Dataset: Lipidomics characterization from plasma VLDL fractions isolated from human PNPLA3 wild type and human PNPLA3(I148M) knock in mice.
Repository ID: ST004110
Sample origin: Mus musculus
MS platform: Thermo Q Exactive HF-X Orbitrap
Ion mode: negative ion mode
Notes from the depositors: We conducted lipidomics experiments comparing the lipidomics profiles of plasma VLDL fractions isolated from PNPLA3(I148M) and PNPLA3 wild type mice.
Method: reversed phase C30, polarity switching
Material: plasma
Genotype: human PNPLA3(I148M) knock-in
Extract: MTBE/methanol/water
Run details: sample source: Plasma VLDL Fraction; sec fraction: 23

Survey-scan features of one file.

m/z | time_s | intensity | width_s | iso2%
280.0899 | 749 | 9.1e4 | 55 | -
427.1565 | 752 | 8.0e4 | 35 | -
616.8702 | 753 | 8.7e4 | 37 | -
909.5731 | 753 | 7.5e4 | 6 | -
582.8830 | 753 | 6.7e4 | 10 | -
206.6460 | 753 | 6.8e4 | 10 | -
962.5361 | 754 | 1.5e5 | 11 | -
788.5254 | 754 | 1.4e5 | 7 | -
206.6404 | 754 | 1.0e5 | 10 | -
1030.5248 | 754 | 8.6e4 | 5 | -
362.8761 | 754 | 8.6e4 | 28 | -
206.8917 | 754 | 7.3e4 | 8 | -
638.8131 | 754 | 6.0e4 | 11 | -
356.9823 | 754 | 5.4e4 | 6 | -
292.0905 | 755 | 7.7e4 | 7 | -
816.5327 | 755 | 7.1e4 | 8 | -
573.8912 | 755 | 6.4e4 | 7 | -
956.5213 | 755 | 5.5e4 | 7 | -
571.8935 | 755 | 5.3e4 | 10 | -
249.2164 | 756 | 9.3e4 | 4 | -
540.9240 | 756 | 9.2e4 | 28 | -
472.9118 | 756 | 5.2e4 | 10 | -
229.1076 | 756 | 5.1e4 | 5 | -
656.8234 | 757 | 1.4e5 | 33 | -
249.1178 | 757 | 1.0e5 | 62 | -
383.1189 | 757 | 8.3e4 | 8 | -
385.1347 | 757 | 7.3e4 | 12 | -
590.8982 | 758 | 9.8e4 | 60 | -
838.9493 | 758 | 9.6e4 | 42 | -
690.9555 | 758 | 8.1e4 | 10 | -
621.8681 | 758 | 6.3e4 | 20 | -
494.8528 | 758 | 5.4e4 | 9 | -
766.5383 | 759 | 7.5e4 | 8 | -
642.8077 | 760 | 9.3e4 | 35 | -
231.0484 | 760 | 8.0e4 | 18 | -
225.8969 | 760 | 6.3e4 | 6 | -
453.1362 | 760 | 5.9e4 | 9 | -
249.9638 | 761 | 1.3e5 | 6 | -
304.9144 | 761 | 6.2e4 | 5 | -
399.1502 | 762 | 7.0e4 | 13 | -
649.5537 | 762 | 1.1e5 | 29 | -
311.1691 | 762 | 6.7e4 | 9 | -
341.1083 | 763 | 8.4e4 | 14 | -
403.0931 | 763 | 8.2e4 | 17 | -
756.9454 | 763 | 7.8e4 | 17 | -
301.5252 | 763 | 6.8e4 | 31 | -
249.9637 | 764 | 1.4e5 | 4 | -
507.2077 | 764 | 1.2e5 | 20 | -
652.8289 | 764 | 1.1e5 | 26 | -
400.1089 | 764 | 8.5e4 | 16 | -
710.6512 | 764 | 6.6e4 | 20 | -
357.2282 | 764 | 6.0e4 | 9 | -
481.4636 | 764 | 5.6e4 | 16 | -
243.0603 | 765 | 1.2e5 | 71 | -
505.9035 | 765 | 8.9e4 | 37 | -
701.5855 | 766 | 9.2e4 | 22 | -
345.9829 | 766 | 6.8e4 | 14 | -
236.1056 | 766 | 6.0e4 | 3 | -
224.9317 | 767 | 1.4e5 | 41 | -
1006.5246 | 767 | 1.3e5 | 11 | -
492.8560 | 767 | 9.2e4 | 16 | -
339.9047 | 767 | 9.0e4 | 5 | -
556.8718 | 767 | 8.5e4 | 16 | -
638.8127 | 767 | 7.9e4 | 13 | -
735.5825 | 767 | 7.6e4 | 19 | -
453.1363 | 767 | 6.8e4 | 7 | -
527.4667 | 767 | 5.7e4 | 11 | -
574.8850 | 768 | 2.0e5 | 63 | -
482.9578 | 768 | 1.6e5 | 12 | -
793.6304 | 768 | 1.2e5 | 18 | -
425.4005 | 768 | 1.0e5 | 146 | -
249.9636 | 768 | 1.0e5 | 7 | -
792.5331 | 768 | 1.0e5 | 11 | -
245.9889 | 768 | 7.8e4 | 19 | -
508.8941 | 768 | 7.7e4 | 12 | -
486.9522 | 768 | 7.3e4 | 6 | -
886.5776 | 768 | 7.1e4 | 7 | -
460.8924 | 768 | 7.0e4 | 8 | -
399.1507 | 768 | 7.0e4 | 12 | -
200.6460 | 769 | 1.3e5 | 11 | -
290.1194 | 769 | 1.0e5 | 48 | -
690.9561 | 769 | 7.3e4 | 14 | -
285.9094 | 769 | 7.1e4 | 18 | -
218.0780 | 769 | 7.0e4 | 45 | -
200.6402 | 769 | 1.8e5 | 11 | -
742.5400 | 769 | 1.1e5 | 14 | -
344.0910 | 769 | 1.0e5 | 27 | -
588.8361 | 769 | 8.3e4 | 26 | -
200.8913 | 769 | 7.8e4 | 11 | -
772.9594 | 769 | 7.6e4 | 11 | -
311.1690 | 769 | 7.1e4 | 25 | -
749.5833 | 769 | 6.5e4 | 4 | -
229.1085 | 769 | 6.4e4 | 17 | -
230.0979 | 769 | 6.1e4 | 9 | -
690.7840 | 769 | 5.0e4 | 12 | -
885.5741 | 770 | 1.3e5 | 9 | -
455.1518 | 770 | 1.3e5 | 63 | -
542.8548 | 770 | 9.2e4 | 29 | -
932.5200 | 770 | 8.4e4 | 11 | -
953.5615 | 770 | 7.6e4 | 4 | -
554.9390 | 770 | 6.5e4 | 13 | -
212.9648 | 770 | 5.7e4 | 10 | -
610.8430 | 771 | 1.1e5 | 33 | -
470.9132 | 771 | 7.4e4 | 6 | -
534.8672 | 771 | 6.8e4 | 10 | -
1007.5285 | 771 | 6.7e4 | 11 | -
216.1177 | 771 | 6.0e4 | 14 | -
248.8304 | 772 | 1.0e5 | 32 | -
331.1129 | 772 | 9.1e4 | 33 | -
357.1526 | 772 | 7.5e4 | 12 | -
548.9483 | 772 | 7.5e4 | 10 | -
456.9606 | 772 | 6.4e4 | 13 | -
612.5949 | 773 | 1.3e5 | 6 | -
624.8588 | 773 | 1.2e5 | 13 | -
299.9192 | 773 | 1.1e5 | 9 | -
522.9103 | 773 | 7.5e4 | 20 | -
219.0984 | 773 | 6.2e4 | 14 | -
719.5877 | 774 | 9.3e4 | 15 | -
329.1585 | 774 | 7.2e4 | 8 | -
735.5823 | 775 | 7.1e4 | 20 | -
756.9460 | 775 | 5.9e4 | 8 | -
600.9199 | 775 | 5.5e4 | 5 | -
249.9638 | 776 | 1.3e5 | 7 | -
896.5644 | 776 | 7.8e4 | 9 | -
315.1034 | 776 | 7.3e4 | 8 | -
358.0864 | 776 | 7.3e4 | 7 | -
239.9028 | 776 | 6.5e4 | 5 | -
452.9233 | 777 | 8.7e4 | 17 | -
224.9352 | 777 | 1.1e5 | 13 | -
467.4478 | 777 | 9.2e4 | 10 | -
325.1846 | 777 | 8.5e4 | 18 | -
486.9519 | 777 | 5.4e4 | 7 | -
208.0494 | 778 | 7.2e4 | 15 | -
764.5254 | 779 | 1.7e5 | 7 | -
506.8730 | 779 | 5.7e4 | 32 | -
248.7302 | 780 | 1.2e5 | 15 | -
346.9975 | 781 | 6.5e4 | 15 | -
514.8940 | 782 | 5.7e4 | 14 | -
397.3690 | 783 | 8.0e4 | 21 | -
342.0532 | 783 | 7.3e4 | 19 | -
384.9489 | 783 | 7.2e4 | 6 | -
353.9547 | 783 | 7.2e4 | 10 | -
446.9064 | 784 | 9.3e4 | 12 | -
582.8825 | 784 | 6.4e4 | 5 | -
219.0984 | 784 | 6.2e4 | 13 | -
350.8678 | 785 | 1.7e5 | 20 | -
562.8752 | 785 | 1.5e5 | 4 | -
339.9046 | 785 | 9.2e4 | 58 | -
341.1080 | 785 | 6.6e4 | 9 | -
249.9638 | 785 | 1.3e5 | 5 | -
582.9093 | 785 | 1.3e5 | 57 | -
304.9144 | 785 | 6.5e4 | 14 | -
239.9029 | 786 | 6.3e4 | 10 | -
399.1501 | 787 | 6.8e4 | 5 | -
481.4636 | 787 | 6.2e4 | 7 | -
587.9065 | 787 | 5.7e4 | 9 | -
1001.5682 | 788 | 1.4e5 | 11 | -
536.8644 | 789 | 1.8e5 | 15 | -
714.5096 | 789 | 1.5e5 | 8 | -
456.8980 | 789 | 1.2e5 | 11 | -
777.6364 | 789 | 1.1e5 | 14 | -
640.8105 | 789 | 1.1e5 | 19 | -
602.8545 | 789 | 1.0e5 | 20 | -
616.8708 | 789 | 9.5e4 | 25 | -
642.8075 | 789 | 8.7e4 | 38 | -
218.0781 | 789 | 7.9e4 | 34 | -
756.9460 | 789 | 7.7e4 | 8 | -
216.1177 | 789 | 7.1e4 | 33 | -
688.9587 | 790 | 1.4e5 | 15 | -
466.9450 | 790 | 1.4e5 | 18 | -
556.8715 | 790 | 1.2e5 | 11 | -
880.6179 | 790 | 1.2e5 | 12 | -
357.1527 | 790 | 1.2e5 | 14 | -
490.8586 | 790 | 1.0e5 | 13 | -
457.1672 | 790 | 1.0e5 | 11 | -
690.9558 | 790 | 9.6e4 | 15 | -
542.8551 | 790 | 8.1e4 | 12 | -
480.9609 | 790 | 8.1e4 | 16 | -
400.1091 | 790 | 6.8e4 | 17 | -
247.7948 | 790 | 6.7e4 | 10 | -
534.8680 | 790 | 6.7e4 | 9 | -
301.5247 | 790 | 6.1e4 | 6 | -
814.6005 | 791 | 1.6e5 | 13 | -
770.9618 | 791 | 1.6e5 | 14 | -
508.8940 | 791 | 1.4e5 | 11 | -
552.9428 | 791 | 1.2e5 | 21 | -
253.1446 | 791 | 1.2e5 | 16 | -
550.9455 | 791 | 1.2e5 | 37 | -
586.8384 | 791 | 1.0e5 | 11 | -
492.8565 | 791 | 1.0e5 | 14 | -
470.9129 | 791 | 9.1e4 | 15 | -
566.8929 | 791 | 7.4e4 | 7 | -
429.1359 | 791 | 6.8e4 | 14 | -
536.9295 | 792 | 1.8e5 | 71 | -
540.8582 | 792 | 1.7e5 | 11 | -
482.9579 | 792 | 1.6e5 | 13 | -
787.5771 | 792 | 1.5e5 | 10 | 40
248.9322 | 792 | 1.2e5 | 4 | -
386.1300 | 792 | 1.1e5 | 24 | -
300.0816 | 792 | 1.0e5 | 29 | -
